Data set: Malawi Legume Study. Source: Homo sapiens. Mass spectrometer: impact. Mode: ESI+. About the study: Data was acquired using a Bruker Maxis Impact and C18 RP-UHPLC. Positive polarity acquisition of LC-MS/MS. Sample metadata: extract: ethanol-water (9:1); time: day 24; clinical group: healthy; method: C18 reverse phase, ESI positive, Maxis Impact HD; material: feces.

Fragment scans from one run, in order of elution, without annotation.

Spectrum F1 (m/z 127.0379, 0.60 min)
82.066   13; 84.959   29; 97.992   6;
102.960   4; 110.008   5; 114.050   7;
127.039   100

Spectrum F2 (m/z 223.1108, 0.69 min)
84.963   3; 97.859   5; 102.015   4;
117.055   3; 118.064   8; 119.073   39;
120.079   42; 121.081   6; 130.064   5;
131.050   3; 131.084   7; 143.071   5;
158.097   51; 176.107   100; 176.196   3;
177.108   17; 179.021   6; 197.054   4;
201.148   3; 204.077   4

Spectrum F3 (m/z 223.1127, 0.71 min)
103.053   4; 119.071   16; 120.080   37;
142.072   3; 143.074   7; 158.098   17;
176.107   100; 177.105   10; 195.129   4;
223.116   3

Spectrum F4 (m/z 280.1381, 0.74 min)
81.074   5; 86.094   6; 116.032   4;
116.070   90; 117.073   6; 118.036   4;
118.066   4; 130.050   12; 133.033   11;
136.039   4; 136.076   100; 137.073   4;
150.058   21; 151.058   5; 152.058   11;
165.052   7; 166.086   4; 179.184   4;
182.089   5; 225.963   6; 237.034   4;
262.102   7

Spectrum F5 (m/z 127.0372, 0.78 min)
81.018   3; 84.960   49; 85.048   3;
87.012   2; 98.986   3; 102.972   7;
111.995   3; 121.033   3; 127.040   100

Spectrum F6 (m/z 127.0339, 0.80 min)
82.066   24; 84.959   100; 85.026   16;
102.970   58; 109.028   25; 111.043   27;
112.974   15; 120.980   35

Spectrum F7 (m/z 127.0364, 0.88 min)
84.960   60; 98.981   3; 99.041   4;
102.969   16; 127.039   100

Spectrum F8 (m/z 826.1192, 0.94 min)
144.083   5; 188.070   29; 203.053   5;
205.046   4; 205.098   28; 229.921   6;
246.916   4; 413.984   4; 457.980   4;
461.031   4; 485.004   3; 540.010   9;
622.029   100; 623.039   16; 644.021   12;
644.995   3

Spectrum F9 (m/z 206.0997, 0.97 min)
118.065   8; 132.080   5; 143.072   4;
144.080   7; 146.060   26; 159.091   5;
170.060   3; 188.071   100; 189.074   15

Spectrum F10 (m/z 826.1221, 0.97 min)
144.080   3; 146.059   9; 159.094   4;
188.070   42; 189.071   5; 205.098   29;
206.099   5; 245.937   5; 290.934   5;
351.956   5; 415.974   5; 540.005   9;
558.020   4; 622.029   100; 623.032   14;
624.047   4; 644.008   11

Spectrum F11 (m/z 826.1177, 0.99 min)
146.061   3; 188.072   21; 189.075   6;
205.096   27; 206.098   6; 227.924   4;
237.751   3; 246.921   4; 351.955   4;
455.984   4; 477.991   4; 478.070   3;
539.962   3; 540.008   13; 621.953   6;
622.030   100; 623.028   17; 644.015   8

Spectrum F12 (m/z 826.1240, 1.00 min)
144.081   6; 146.062   6; 170.061   4;
188.070   21; 189.074   5; 203.053   4;
205.095   40; 226.936   5; 477.992   5;
540.004   11; 558.013   6; 622.029   100;
623.036   20; 644.007   8; 644.081   3;
717.654   3

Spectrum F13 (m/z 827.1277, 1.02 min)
126.057   5; 188.073   31; 203.055   8;
205.098   39; 206.097   8; 245.933   5;
268.985   5; 289.947   4; 291.926   5;
331.949   6; 359.904   5; 373.969   4;
453.463   4; 474.050   4; 540.015   14;
558.010   7; 558.052   4; 622.027   100;
623.036   22; 644.010   4; 692.000   4;
725.491   4

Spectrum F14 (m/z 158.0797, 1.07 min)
74.975   8; 78.991   10; 84.045   100;
106.995   25; 111.047   9; 114.970   11;
116.973   8; 117.937   9; 124.972   8;
125.002   46; 127.034   8; 130.033   13;
130.063   7; 132.075   9; 134.014   8;
134.988   8; 135.042   11; 138.032   11;
142.986   10; 148.037   9; 153.954   14;
158.082   100

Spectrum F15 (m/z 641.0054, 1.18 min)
176.014   61; 253.931   66; 256.097   46;
269.934   46; 311.005   49; 341.904   51;
371.974   51; 408.257   68; 423.184   49;
459.977   46; 472.080   66; 501.906   66;
506.918   90; 507.079   46; 525.222   51;
526.385   51; 533.024   49; 551.964   61;
552.452   51; 580.716   54; 602.026   100;
639.067   51

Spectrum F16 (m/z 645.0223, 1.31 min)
220.047   23; 238.043   25; 295.001   26;
316.992   25; 341.309   25; 359.233   23;
372.895   23; 448.894   25; 453.129   34;
462.997   25; 469.028   25; 481.812   26;
482.196   32; 484.075   27; 506.901   32;
523.440   28; 553.140   26; 566.426   26;
566.547   25; 568.658   26; 610.428   27;
645.024   100

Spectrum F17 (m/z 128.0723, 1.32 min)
83.046   26; 84.053   30; 99.043   26;
101.063   24; 118.951   20; 128.071   100

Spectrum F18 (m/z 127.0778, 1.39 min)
84.958   100; 102.971   63; 109.034   35

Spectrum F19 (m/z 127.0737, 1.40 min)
83.046   13; 84.959   100; 97.028   22;
99.005   15; 102.945   11; 108.040   17;
111.959   18

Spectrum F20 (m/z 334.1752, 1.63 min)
129.099   18; 140.985   23; 149.061   100;
150.062   19; 151.098   22; 156.064   23;
192.020   22; 198.085   21; 210.041   19;
224.996   23; 229.999   36; 238.076   21;
241.108   25; 268.009   20; 276.095   30;
305.153   18; 308.896   25; 312.002   24;
319.889   21; 327.680   19; 331.221   28;
334.180   47

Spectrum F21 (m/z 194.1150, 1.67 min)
121.067   7; 129.101   9; 129.946   6;
133.068   17; 135.045   20; 142.978   7;
151.038   6; 153.957   8; 154.909   9;
164.990   7; 169.003   10; 169.973   7;
170.971   7; 179.986   8; 194.116   100

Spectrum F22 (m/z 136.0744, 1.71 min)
105.033   12; 117.037   6; 118.070   11;
124.995   7; 126.023   7; 136.076   100

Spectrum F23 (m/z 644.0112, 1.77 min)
85.030   3; 221.928   3; 305.908   4;
318.074   4; 321.206   3; 328.247   4;
357.239   4; 383.062   4; 435.363   4;
458.061   4; 485.469   4; 494.882   4;
509.504   4; 531.381   4; 542.005   8;
583.964   4; 588.304   4; 593.755   4;
602.016   5; 641.005   8; 641.505   6;
644.011   100

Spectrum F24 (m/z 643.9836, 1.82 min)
186.070   33; 188.070   35; 270.031   44;
272.961   38; 322.900   61; 364.945   36;
387.337   50; 410.075   39; 430.225   38;
438.013   50; 449.149   48; 461.019   35;
469.565   53; 473.905   42; 473.945   41;
517.004   45; 547.443   39; 557.767   50;
603.006   35; 622.023   52; 640.993   100;
641.341   70

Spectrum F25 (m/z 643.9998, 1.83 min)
126.053   43; 130.048   49; 178.090   54;
266.099   59; 290.156   37; 301.037   56;
356.350   56; 374.110   44; 374.893   38;
392.984   35; 425.021   35; 436.156   40;
459.889   35; 468.194   35; 514.674   43;
516.159   50; 519.015   43; 530.195   47;
577.663   44; 594.802   41; 633.915   56;
641.499   100

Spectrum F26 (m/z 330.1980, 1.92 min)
86.097   95; 110.072   30; 116.065   21;
120.084   17; 127.061   17; 149.059   43;
156.077   100; 164.064   19; 170.025   17;
183.149   53; 184.159   17; 195.113   34;
211.143   39; 215.081   17; 223.976   19;
230.075   21; 254.116   19; 274.156   78;
292.979   19; 307.043   18; 311.114   18;
312.193   83

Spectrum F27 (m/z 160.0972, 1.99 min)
76.925   6; 86.098   100; 100.947   5;
113.077   8; 114.090   71; 115.094   9;
118.943   6; 129.047   6; 131.974   7;
132.050   6; 134.937   7; 138.022   7;
138.050   23; 146.946   5; 146.967   9;
147.055   17; 153.958   6; 160.097   6

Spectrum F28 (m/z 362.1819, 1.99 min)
112.991   6; 115.052   5; 118.062   5;
148.121   7; 163.083   5; 170.093   7;
175.117   15; 224.024   7; 226.954   5;
245.120   5; 248.982   5; 257.078   6;
272.037   7; 276.075   5; 277.017   6;
305.055   5; 313.189   5; 339.130   6;
340.234   6; 343.149   5; 360.100   6;
362.184   100

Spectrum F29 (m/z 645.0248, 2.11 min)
145.049   62; 171.100   64; 215.138   85;
237.007   95; 304.149   64; 309.188   90;
337.114   64; 393.024   80; 435.999   82;
436.906   80; 470.286   74; 472.068   67;
480.340   64; 484.686   69; 496.383   72;
502.097   64; 503.051   100; 507.971   67;
589.083   72; 602.019   92; 622.015   67;
641.998   77

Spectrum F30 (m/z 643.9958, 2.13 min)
91.059   73; 165.985   66; 241.020   64;
267.077   100; 331.174   59; 357.959   73;
391.150   70; 405.170   64; 407.363   64;
408.058   66; 450.010   61; 455.987   80;
487.238   68; 501.030   61; 501.481   68;
536.590   77; 552.543   66; 563.556   64;
602.023   84; 602.057   59; 639.719   75;
640.988   100
